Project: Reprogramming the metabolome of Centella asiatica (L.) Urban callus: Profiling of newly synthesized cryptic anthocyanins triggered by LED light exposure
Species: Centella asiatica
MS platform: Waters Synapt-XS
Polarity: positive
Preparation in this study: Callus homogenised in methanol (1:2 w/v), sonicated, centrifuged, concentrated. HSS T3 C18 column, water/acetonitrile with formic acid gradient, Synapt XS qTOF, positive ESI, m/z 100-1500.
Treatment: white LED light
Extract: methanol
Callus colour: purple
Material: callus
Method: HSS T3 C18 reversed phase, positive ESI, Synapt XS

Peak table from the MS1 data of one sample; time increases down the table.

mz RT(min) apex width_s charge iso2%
748.234 12.13 2.4e2 1 - -
459.212 12.13 2.3e2 3 - -
532.194 12.13 2.2e2 2 - -
325.133 12.14 3.6e2 5 - -
430.213 12.14 3.5e2 2 - -
573.290 12.14 2.6e2 3 - -
171.159 12.14 4.1e2 3 - -
388.133 12.14 2.4e2 3 - -
430.195 12.14 2.4e2 2 - -
748.258 12.15 2.8e2 3 - -
200.008 12.15 2.8e2 4 - -
341.157 12.15 2.3e2 2 1 -
599.315 12.15 2.7e2 7 - -
501.265 12.15 2.5e2 3 - -
527.287 12.15 4.0e2 4 1 -
200.003 12.15 3.0e2 13 - -
199.187 12.16 2.1e2 2 - -
559.314 12.17 2.2e2 6 - -
224.146 12.18 4.3e2 20 - -
165.126 12.18 2.3e2 10 - -
430.209 12.18 2.2e2 2 - -
292.253 12.18 2.4e2 2 - -
599.311 12.20 2.5e2 8 - -
331.234 12.20 6.1e2 7 - -
727.263 12.20 2.3e2 3 - -
727.277 12.21 2.7e2 2 1 -
653.200 12.22 6.9e2 3 1 17
437.142 12.22 3.8e2 3 - -
724.522 12.22 3.0e2 3 - -
174.142 12.22 2.4e2 13 - -
229.160 12.22 2.2e2 4 - -
207.141 12.22 2.2e2 3 - -
354.312 12.23 3.9e2 24 - -
336.031 12.23 3.7e2 2 - -
336.028 12.23 4.2e2 3 - -
309.251 12.24 4.6e2 5 - -
632.209 12.24 2.2e2 1 - -
539.347 12.24 3.9e2 4 - -
351.110 12.24 2.8e2 3 - -
187.138 12.24 2.6e2 1 - -
187.145 12.25 2.8e2 1 - -
454.256 12.25 2.4e2 3 - -
459.216 12.25 2.4e2 3 - -
631.238 12.25 2.5e2 2 - -
311.243 12.26 2.2e2 2 - -
199.192 12.26 2.2e2 5 - -
432.274 12.26 4.2e2 6 - -
579.345 12.26 2.2e2 3 - -
432.278 12.27 4.3e2 3 - -
171.163 12.27 4.5e2 39 - -
194.134 12.27 2.9e2 10 - -
359.266 12.27 2.8e2 6 - -
309.241 12.28 3.0e2 2 - -
280.118 12.28 3.0e2 20 - -
599.326 12.28 2.6e2 3 - -
549.184 12.28 3.1e2 3 - -
531.185 12.29 2.3e2 7 - -
611.350 12.29 4.1e2 2 - -
369.123 12.30 2.7e2 3 - -
768.547 12.30 2.2e2 2 - -
194.130 12.31 2.3e2 2 - -
429.210 12.31 2.2e2 2 - -
631.271 12.31 2.7e2 3 - -
325.135 12.31 2.3e2 2 - -
631.251 12.31 4.5e2 2 - -
647.281 12.31 3.2e2 3 1 28
387.136 12.31 3.0e2 5 - -
369.129 12.32 2.3e2 2 - -
599.317 12.33 4.6e2 2 1 40
293.234 12.33 2.5e2 8 - -
599.305 12.33 3.8e2 4 1 -
432.282 12.33 2.4e2 2 - -
539.341 12.34 2.3e2 3 - -
224.148 12.34 3.4e2 3 - -
647.269 12.35 3.7e2 4 1 14
369.124 12.36 2.2e2 2 - -
271.177 12.36 6.9e2 2 - -
611.335 12.36 6.4e2 2 - -
271.173 12.36 6.8e2 3 - -
288.203 12.37 7.1e2 2 - -
611.353 12.37 5.5e2 3 - -
387.136 12.37 2.4e2 3 - -
612.344 12.37 2.2e2 3 - -
174.145 12.39 2.8e2 2 - -
224.145 12.39 2.9e2 3 - -
229.159 12.39 2.7e2 8 - -
443.225 12.41 2.3e2 2 - -
668.411 12.41 2.2e2 4 - -
667.418 12.42 3.4e2 2 - -
719.365 12.43 2.4e2 4 1 -
544.167 12.43 5.0e2 2 1 -
667.407 12.43 3.1e2 3 - -
443.220 12.43 2.9e2 2 - -
557.324 12.44 4.8e2 2 - -
174.141 12.45 2.3e2 2 - -
200.004 12.46 2.6e2 14 - -
543.162 12.46 4.3e2 2 - -
420.295 12.46 2.6e2 3 - -
461.178 12.47 4.3e2 3 - -
280.116 12.47 3.1e2 3 - -
437.316 12.47 2.2e2 2 2 -
437.325 12.47 2.4e2 2 - -
540.143 12.48 2.9e2 3 - -
311.242 12.48 2.6e2 5 - -
456.219 12.48 2.4e2 3 - -
562.133 12.48 2.4e2 3 - -
171.159 12.49 3.6e2 2 - -
354.316 12.49 3.2e2 1 - -
542.143 12.49 2.8e2 2 - -
599.320 12.49 2.2e2 4 - -
439.800 12.49 2.2e2 1 - -
199.195 12.49 2.1e2 2 - -
611.353 12.49 3.4e2 1 - -
562.128 12.49 2.3e2 2 - -
359.276 12.49 2.2e2 2 - -
295.247 12.50 2.3e2 11 - -
596.373 12.50 2.5e2 3 - -
421.236 12.51 4.9e2 3 - -
174.140 12.52 3.2e2 8 - -
277.235 12.52 2.6e2 3 - -
432.270 12.52 3.0e2 3 - -
359.266 12.53 2.8e2 7 - -
280.117 12.54 2.8e2 4 - -
461.819 12.54 2.4e2 4 2 -
311.246 12.54 2.9e2 3 - -
491.044 12.55 3.2e2 2 1 -
667.422 12.55 2.7e2 3 - -
667.416 12.55 2.6e2 6 1 -
488.094 12.55 2.6e2 2 - -
224.145 12.57 3.8e2 10 - -
232.153 12.57 3.0e2 3 - -
351.239 12.57 2.2e2 5 - -
311.242 12.57 2.7e2 4 - -
493.206 12.58 3.1e2 3 - -
599.311 12.58 2.8e2 5 - -
337.186 12.59 6.6e2 2 - -
332.232 12.59 5.5e2 2 1 -
315.204 12.60 3.0e2 2 - -
158.110 12.60 2.2e2 5 - -
194.132 12.60 2.7e2 17 - -
199.193 12.60 2.2e2 3 - -
229.160 12.61 2.6e2 10 - -
601.312 12.61 2.3e2 2 - -
483.841 12.61 2.2e2 2 - -
224.149 12.62 3.1e2 4 - -
359.266 12.63 2.9e2 2 - -
487.196 12.64 2.2e2 1 1 -
343.140 12.64 2.8e2 2 - -
599.312 12.64 2.6e2 3 - -
325.134 12.65 5.4e2 3 1 -
165.126 12.67 2.3e2 1 - -
354.311 12.67 4.1e2 12 - -
174.141 12.67 2.6e2 14 - -
280.119 12.68 2.8e2 3 - -
200.003 12.68 2.6e2 19 - -
277.239 12.69 2.3e2 2 - -
199.194 12.69 2.4e2 11 - -
611.341 12.70 3.2e2 3 - -
359.269 12.70 2.9e2 5 - -
553.345 12.70 2.4e2 2 - -
354.314 12.70 3.5e2 2 - -
611.358 12.70 2.4e2 3 1 -
170.111 12.71 2.2e2 5 - -
387.133 12.71 2.3e2 5 - -
583.323 12.71 2.2e2 3 - -
497.840 12.72 2.1e2 1 - -
244.139 12.73 2.7e2 5 - -
280.119 12.73 3.4e2 5 - -
325.135 12.73 2.4e2 3 - -
280.115 12.74 3.0e2 2 - -
224.144 12.75 3.8e2 4 - -
359.265 12.75 2.4e2 2 - -
1006.551 12.75 2.1e2 3 - -
381.218 12.76 4.0e2 3 1 -
376.263 12.77 3.9e2 2 - -
248.186 12.77 2.3e2 19 - -
224.146 12.78 4.7e2 19 - -
229.159 12.78 3.0e2 3 - -
166.110 12.79 2.2e2 15 - -
187.141 12.80 3.7e2 25 - -
434.274 12.80 2.9e2 1 - -
618.352 12.80 2.3e2 2 - -
533.244 12.80 2.3e2 1 - -
325.131 12.81 5.0e2 3 1 -
195.153 12.81 4.3e2 3 - -
478.266 12.81 6.6e2 3 1 -
434.265 12.82 2.6e2 3 - -
443.227 12.82 2.4e2 3 - -
229.160 12.83 3.1e2 1 - -
280.117 12.83 2.6e2 3 - -
293.233 12.83 7.3e2 4 - -
354.310 12.83 4.8e2 7 - -
174.143 12.84 2.4e2 6 - -
843.469 12.84 3.8e2 4 1 26
165.127 12.85 2.8e2 14 - -
821.485 12.85 2.2e2 3 1 -
480.280 12.86 2.9e2 3 1 -
485.239 12.86 6.0e2 2 - -
843.483 12.86 2.6e2 2 - -
359.269 12.87 2.6e2 5 - -
158.108 12.88 2.3e2 7 - -
171.162 12.88 4.2e2 31 - -
199.191 12.88 2.4e2 2 - -
295.248 12.88 2.4e2 2 - -
229.158 12.89 2.6e2 6 - -
597.288 12.89 2.6e2 2 - -
420.293 12.90 3.8e2 2 1 -
433.274 12.90 3.3e2 4 - -
298.119 12.90 3.3e2 2 - -
174.138 12.90 2.6e2 3 - -
200.001 12.90 2.6e2 3 - -
194.134 12.91 2.3e2 6 - -
354.312 12.91 3.9e2 13 - -
343.141 12.92 5.0e2 2 1 -
325.132 12.92 3.3e2 2 - -
645.260 12.92 2.4e2 3 1 -
229.161 12.94 2.8e2 5 - -
158.108 12.95 2.2e2 8 - -
266.194 12.96 5.6e2 2 - -
248.190 12.96 2.2e2 4 - -
457.301 12.96 5.5e2 3 - -
245.211 12.96 2.5e2 2 - -
280.119 12.97 3.3e2 7 - -
280.122 12.98 3.6e2 2 - -
426.208 12.98 5.4e2 2 - -
224.144 12.99 3.0e2 3 - -
359.267 12.99 2.7e2 3 - -
610.319 12.99 2.2e2 2 1 -
229.156 12.99 2.2e2 4 - -
610.303 12.99 2.9e2 3 1 -
464.321 13.00 2.4e2 3 1 -
389.280 13.00 2.2e2 3 - -
441.250 13.00 2.3e2 2 - -
415.170 13.02 3.4e2 1 1 -
280.117 13.02 3.2e2 5 - -
194.133 13.02 2.7e2 12 - -
432.269 13.03 3.0e2 2 - -
342.250 13.03 3.0e2 2 - -
248.187 13.04 3.0e2 5 - -
354.314 13.04 4.5e2 8 - -
269.233 13.04 3.1e2 2 - -
258.137 13.04 2.2e2 3 - -
401.210 13.06 2.3e2 2 - -
224.146 13.08 3.5e2 5 - -
354.306 13.08 2.8e2 2 - -
199.192 13.08 2.2e2 3 - -
170.109 13.08 2.5e2 11 - -
359.265 13.09 2.9e2 4 - -
269.231 13.11 5.7e2 5 - -
205.213 13.11 2.3e2 5 - -
229.160 13.12 2.5e2 9 - -
187.141 13.13 4.0e2 14 - -
619.254 13.13 2.4e2 2 1 -
351.240 13.13 2.3e2 5 - -
371.178 13.13 2.6e2 2 - -
280.115 13.14 3.2e2 3 - -
472.300 13.14 2.6e2 3 - -
205.208 13.15 2.4e2 2 - -
248.188 13.15 2.3e2 3 - -
348.301 13.15 5.0e2 3 - -
558.298 13.15 4.2e2 2 1 -
277.237 13.15 2.6e2 2 - -
373.217 13.15 2.5e2 1 - -
295.248 13.16 7.0e2 3 1 -
408.252 13.16 4.6e2 2 - -
311.244 13.16 2.2e2 5 - -
200.004 13.16 2.3e2 4 - -
359.270 13.17 3.0e2 3 - -
269.226 13.17 2.8e2 2 - -
224.146 13.18 3.7e2 4 - -
354.316 13.19 3.5e2 3 1 -
611.353 13.19 2.3e2 1 - -
165.127 13.20 3.2e2 11 - -
455.269 13.20 2.6e2 2 - -
200.003 13.21 2.1e2 13 - -
174.142 13.22 2.7e2 21 - -
269.227 13.22 2.4e2 2 - -
224.147 13.24 3.4e2 4 - -
166.109 13.24 2.2e2 1 - -
297.263 13.24 2.5e2 7 - -
230.157 13.25 2.7e2 6 - -
309.228 13.25 2.2e2 9 - -
354.312 13.26 4.4e2 20 - -
248.184 13.26 2.8e2 4 - -
229.157 13.27 2.7e2 2 - -
166.113 13.27 2.6e2 2 - -
535.298 13.28 2.1e2 2 - -
224.145 13.29 3.7e2 5 - -
248.188 13.29 2.9e2 2 - -
174.140 13.29 2.6e2 5 - -
455.255 13.29 2.4e2 3 - -
295.254 13.30 2.6e2 2 - -
165.124 13.32 2.9e2 4 - -
351.243 13.33 2.3e2 9 - -
280.117 13.34 3.6e2 2 - -
242.304 13.34 7.4e2 3 1 -
187.139 13.34 3.3e2 2 - -
194.131 13.34 2.3e2 2 - -
359.266 13.36 3.4e2 7 - -
229.159 13.37 3.4e2 9 - -
471.315 13.37 2.5e2 3 1 -
174.144 13.37 2.3e2 2 - -
471.324 13.37 2.8e2 2 - -
337.261 13.37 2.4e2 3 - -
165.128 13.38 2.4e2 3 - -
537.335 13.38 3.6e2 2 - -
559.322 13.38 3.0e2 2 - -
194.135 13.39 2.5e2 4 - -
281.272 13.39 2.3e2 1 - -
307.120 13.40 2.2e2 2 - -
359.269 13.40 3.1e2 5 - -
199.195 13.40 2.4e2 16 - -
290.290 13.41 6.7e2 3 - -
174.140 13.42 2.8e2 5 - -
224.145 13.43 3.6e2 5 - -
224.148 13.43 3.0e2 3 - -
244.140 13.43 2.7e2 2 - -
559.318 13.43 2.6e2 1 - -
244.135 13.44 2.7e2 3 - -
537.333 13.44 3.0e2 3 - -
559.311 13.44 2.5e2 3 - -
194.132 13.45 3.1e2 17 - -
219.193 13.46 4.0e2 3 - -
229.157 13.46 2.7e2 3 - -
248.192 13.46 2.4e2 1 - -
199.188 13.46 2.1e2 3 - -
337.261 13.48 2.8e2 9 - -
229.160 13.48 2.6e2 2 - -
187.145 13.50 2.3e2 1 - -
224.146 13.50 4.3e2 16 - -
171.164 13.50 4.2e2 2 - -
174.143 13.51 2.8e2 8 - -
158.109 13.51 2.2e2 11 - -
199.194 13.52 2.6e2 5 - -
342.128 13.52 2.2e2 2 - -
311.241 13.52 3.0e2 2 - -
297.265 13.52 2.7e2 10 - -
351.245 13.53 2.7e2 2 - -
230.158 13.54 2.8e2 8 - -
199.197 13.55 2.5e2 2 - -
319.248 13.55 2.5e2 5 - -
248.187 13.56 3.0e2 8 - -
288.273 13.57 2.7e2 3 - -
229.158 13.57 3.5e2 6 - -
359.267 13.58 3.4e2 10 - -
244.246 13.58 3.0e2 2 - -
199.195 13.58 2.6e2 1 - -
281.270 13.58 2.3e2 4 - -
225.152 13.59 2.6e2 2 - -
214.269 13.61 3.5e2 2 - -
332.305 13.62 2.7e2 2 - -
297.261 13.62 2.5e2 2 - -
321.262 13.62 2.3e2 10 - -
187.141 13.64 3.3e2 27 - -
297.269 13.64 2.9e2 5 - -
281.267 13.65 2.5e2 3 - -
427.222 13.65 2.3e2 3 - -
339.200 13.66 2.4e2 2 - -
229.156 13.66 2.4e2 5 - -
280.117 13.67 3.0e2 10 - -
166.110 13.67 2.5e2 9 - -
250.197 13.68 6.2e2 3 - -
229.160 13.69 3.3e2 8 - -
281.270 13.69 2.6e2 9 - -
342.128 13.69 2.7e2 5 - -
354.313 13.70 5.1e2 12 - -
248.188 13.70 3.7e2 7 - -
351.239 13.70 2.7e2 2 - -
337.259 13.71 3.7e2 10 - -
313.259 13.73 3.5e2 3 - -
311.246 13.74 3.2e2 4 - -
365.309 13.74 2.7e2 2 - -
353.255 13.74 4.0e2 3 - -
240.251 13.75 5.7e2 2 - -
256.321 13.75 2.5e2 2 - -
293.235 13.75 2.7e2 3 - -
198.201 13.76 4.3e2 2 - -
319.249 13.76 3.2e2 11 - -
194.130 13.76 2.2e2 3 - -
354.312 13.77 4.4e2 3 - -
187.141 13.77 3.9e2 4 - -
351.234 13.77 3.4e2 4 - -
280.119 13.78 4.6e2 3 - -
354.314 13.78 4.2e2 3 - -
342.125 13.79 3.2e2 2 - -
301.094 13.79 2.2e2 3 - -
174.141 13.79 3.2e2 12 - -
255.180 13.81 4.1e2 1 - -
229.161 13.81 3.9e2 13 - -
354.310 13.81 4.0e2 1 - -
280.284 13.81 6.9e2 2 - -
248.191 13.82 2.7e2 2 - -
280.114 13.83 2.7e2 3 - -
335.239 13.84 2.2e2 3 - -
260.188 13.84 2.8e2 5 - -
194.133 13.85 2.5e2 7 - -
297.265 13.85 3.9e2 2 - -
359.270 13.86 4.3e2 10 - -
743.383 13.86 4.3e2 2 - -
743.405 13.86 6.6e2 3 1 19
